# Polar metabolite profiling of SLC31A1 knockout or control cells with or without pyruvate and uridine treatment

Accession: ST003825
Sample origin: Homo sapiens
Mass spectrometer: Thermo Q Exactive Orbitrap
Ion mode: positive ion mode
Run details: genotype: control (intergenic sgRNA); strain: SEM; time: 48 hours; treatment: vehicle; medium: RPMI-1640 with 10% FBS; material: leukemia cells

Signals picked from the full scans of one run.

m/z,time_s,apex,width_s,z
514.803,1108,4.6e4,17,-
756.671,1108,4.3e4,14,-
346.837,1108,4.2e4,12,-
712.709,1108,4.2e4,23,-
268.870,1108,4.2e4,21,-
429.238,1108,4.1e4,18,-
262.856,1108,4.1e4,18,-
309.226,1108,3.9e4,37,-
948.680,1108,3.6e4,17,-
490.758,1108,3.4e4,14,-
298.813,1109,3.8e5,17,-
284.837,1109,3.7e5,20,-
96.928,1109,2.7e5,21,-
574.803,1109,1.5e5,23,-
344.839,1109,1.4e5,18,-
382.795,1109,1.3e5,15,-
203.223,1109,1.3e5,127,-
718.720,1109,9.1e4,20,-
656.721,1109,6.6e4,23,-
550.761,1109,6.4e4,17,-
740.703,1109,6.0e4,18,-
460.743,1109,5.7e4,14,-
354.779,1109,5.3e4,11,-
778.656,1109,4.5e4,14,-
79.990,1109,4.2e4,23,-
153.066,1109,4.1e4,99,-
628.730,1109,3.1e4,12,-
738.640,1109,3.0e4,18,-
160.890,1109,2.8e4,11,-
232.842,1109,2.7e4,9,-
218.866,1111,1.1e5,18,-
696.736,1111,9.1e4,20,-
466.777,1111,7.6e4,18,-
634.738,1111,7.0e4,20,-
678.699,1111,7.0e4,20,-
156.945,1111,6.7e4,37,-
802.702,1111,6.7e4,21,-
444.794,1111,5.7e4,15,-
864.699,1111,5.5e4,15,-
796.687,1111,4.4e4,24,-
650.712,1111,4.3e4,11,-
656.695,1111,4.2e4,21,-
283.842,1111,4.2e4,18,-
276.831,1111,3.9e4,8,-
230.140,1111,3.7e4,75,-
490.822,1111,3.4e4,15,-
720.718,1111,3.2e4,11,-
610.692,1111,3.1e4,15,-
286.835,1111,3.1e4,14,-
452.801,1111,3.1e4,20,-
172.116,1111,3.0e4,61,-
710.730,1111,3.0e4,17,-
179.064,1111,2.9e4,43,-
149.060,1111,2.6e4,93,-
115.050,1111,2.6e4,95,-
196.938,1112,8.5e4,40,-
526.716,1112,7.2e4,17,-
171.138,1112,7.0e4,113,-
360.813,1112,5.1e4,14,-
222.917,1112,4.5e4,41,-
160.016,1112,3.5e4,61,-
185.165,1112,2.9e4,90,-
127.050,1112,2.8e4,89,-
868.645,1112,2.7e4,14,-
273.167,1112,2.7e4,26,-
191.164,1112,2.7e4,92,-
707.726,1112,2.6e4,9,-
136.076,1112,2.6e4,32,-
818.675,1114,3.6e4,17,-
136.039,1114,3.0e4,70,-
199.169,1114,2.4e4,87,-
132.102,1115,4.0e4,73,-
228.232,1115,3.3e4,92,-
742.764,1115,2.7e4,9,-
152.071,1115,2.4e4,89,-
128.071,1117,2.7e4,95,-
155.082,1118,5.4e4,107,-
186.197,1118,4.4e4,102,-
830.693,1118,3.0e4,28,-
167.034,1118,2.4e4,9,-
172.153,1120,7.1e4,116,-
892.690,1120,2.8e4,11,-
110.060,1120,2.5e4,90,-
128.915,1121,4.3e4,20,-
222.113,1121,2.4e4,84,-
820.730,1123,3.0e4,39,-
808.709,1123,2.7e4,15,-
156.150,1123,2.5e4,89,-
163.075,1125,3.0e4,96,-
916.738,1125,2.9e4,36,-
812.656,1125,2.7e4,11,-
202.180,1126,5.0e4,104,-
128.993,1126,3.6e4,12,-
358.917,1126,2.7e4,34,-
228.196,1128,1.3e5,126,-
938.721,1128,4.1e4,40,-
236.922,1128,2.9e4,34,-
247.166,1128,2.6e4,95,-
128.034,1128,2.6e4,96,-
774.694,1128,2.5e4,39,-
128.949,1129,1.1e5,34,-
652.765,1129,5.6e4,30,-
816.781,1129,3.6e4,34,-
767.745,1129,3.0e4,17,-
151.097,1131,5.8e4,105,-
275.913,1131,3.8e4,36,-
206.943,1131,3.2e4,57,-
163.033,1131,3.1e4,40,-
776.760,1131,3.0e4,30,-
150.055,1131,2.4e4,92,-
568.782,1132,1.5e5,36,-
854.733,1132,3.9e4,40,-
792.734,1132,3.8e4,26,-
720.773,1132,3.4e4,23,-
984.746,1132,3.0e4,23,-
692.778,1134,6.5e4,33,-
546.805,1134,6.5e4,37,-
399.249,1134,5.0e4,104,-
736.746,1134,4.8e4,36,-
838.759,1134,4.3e4,25,-
636.791,1134,4.3e4,26,-
709.785,1134,3.6e4,28,-
226.180,1135,1.1e5,116,-
670.801,1135,9.1e4,31,-
486.864,1135,7.7e4,31,-
464.881,1135,7.0e4,37,-
630.781,1135,7.0e4,33,-
526.883,1135,6.4e4,33,-
548.866,1135,6.0e4,31,-
208.154,1135,4.6e4,98,-
245.234,1135,3.1e4,87,-
804.755,1135,2.8e4,20,-
126.128,1135,2.7e4,96,-
354.894,1135,2.6e4,23,-
486.838,1137,1.3e5,28,-
608.802,1137,6.9e4,39,-
157.134,1137,6.8e4,114,-
592.827,1137,6.1e4,23,-
674.741,1137,5.9e4,34,-
698.788,1137,4.4e4,23,-
716.824,1137,4.0e4,25,-
922.747,1137,3.4e4,28,-
632.844,1139,5.0e4,30,-
654.827,1139,4.8e4,26,-
658.772,1139,3.6e4,31,-
176.092,1139,3.3e4,86,-
420.866,1139,2.6e4,23,-
710.816,1139,2.5e4,39,-
782.771,1139,2.5e4,22,-
944.722,1139,2.5e4,19,-
446.845,1140,2.6e5,30,-
402.881,1140,1.4e5,34,-
424.863,1140,1.2e5,31,-
552.812,1140,1.1e5,26,-
508.846,1140,6.5e4,28,-
314.902,1140,5.6e4,33,-
530.830,1140,5.3e4,25,-
676.804,1140,4.6e4,28,-
286.928,1140,4.5e4,33,-
592.802,1140,4.0e4,23,-
798.744,1140,3.5e4,30,-
814.719,1140,3.2e4,36,-
341.884,1140,2.8e4,31,-
742.758,1140,2.8e4,17,-
378.878,1140,2.6e4,23,-
394.851,1140,2.4e4,50,-
570.845,1142,6.8e4,30,-
614.806,1142,4.5e4,26,-
754.777,1142,4.4e4,31,-
900.763,1142,3.6e4,25,-
184.074,1142,3.5e4,104,-
156.138,1142,2.6e4,80,-
358.879,1143,2.5e4,53,-
371.314,1143,2.4e4,86,-
292.908,1145,4.2e4,75,-
178.036,1148,2.6e4,89,-
193.144,1148,2.6e4,84,-
129.139,1149,1.8e5,198,1
244.191,1149,9.1e4,107,1
172.133,1149,9.1e4,116,-
162.076,1149,2.6e4,76,-
138.055,1151,3.0e4,102,-
480.817,1151,2.8e4,45,-
398.871,1153,2.8e4,42,-
308.881,1171,4.7e4,52,-
404.824,1171,2.5e4,36,-
165.068,1173,3.5e4,47,-
374.853,1173,3.2e4,52,-
160.181,1173,2.5e4,75,-
242.910,1174,4.7e4,52,-
234.923,1174,3.2e4,41,-
284.920,1174,2.6e4,66,-
338.852,1176,3.1e4,33,-
214.091,1176,2.8e4,92,-
202.918,1178,6.4e4,47,-
382.843,1178,2.7e4,33,-
394.846,1181,3.2e4,31,-
104.071,1182,7.2e4,119,-
208.061,1184,2.7e4,92,-
218.949,1185,8.5e4,53,-
312.900,1187,7.3e4,31,-
266.915,1189,2.5e4,28,-
139.018,1190,6.5e4,76,-
241.155,1190,5.2e4,108,-
164.930,1190,3.8e4,55,-
125.038,1190,3.1e4,72,-
322.878,1190,2.8e4,50,-
239.139,1192,1.9e5,99,-
362.897,1192,6.4e4,34,-
454.814,1192,2.8e4,27,-
202.934,1192,2.5e4,47,-
186.944,1193,1.0e5,47,-
137.050,1193,9.0e4,53,-
226.937,1193,5.2e4,70,-
219.983,1193,4.7e4,33,-
215.028,1193,4.1e4,28,-
460.821,1193,3.8e4,27,-
122.006,1193,2.8e4,27,-
273.960,1195,5.6e4,22,-
340.915,1195,3.0e4,27,-
200.088,1195,2.6e4,63,-
159.113,1195,2.4e4,87,-
438.839,1196,6.3e4,22,1
237.993,1196,5.7e4,38,-
251.185,1196,4.9e4,107,-
257.038,1196,3.7e4,33,-
142.948,1196,2.6e4,31,-
161.050,1198,3.1e5,66,1
143.040,1198,3.0e5,63,-
123.040,1198,1.9e5,84,-
221.017,1198,8.0e4,33,-
378.872,1198,8.0e4,31,-
239.027,1198,7.6e4,36,-
390.876,1198,7.4e4,22,-
393.946,1198,6.4e4,13,-
166.065,1198,5.8e4,56,-
141.066,1198,4.0e4,104,-
102.013,1198,3.6e4,38,-
120.024,1198,3.1e4,47,-
280.983,1198,3.0e4,22,-
256.984,1198,3.0e4,17,-
400.882,1198,2.4e4,17,-
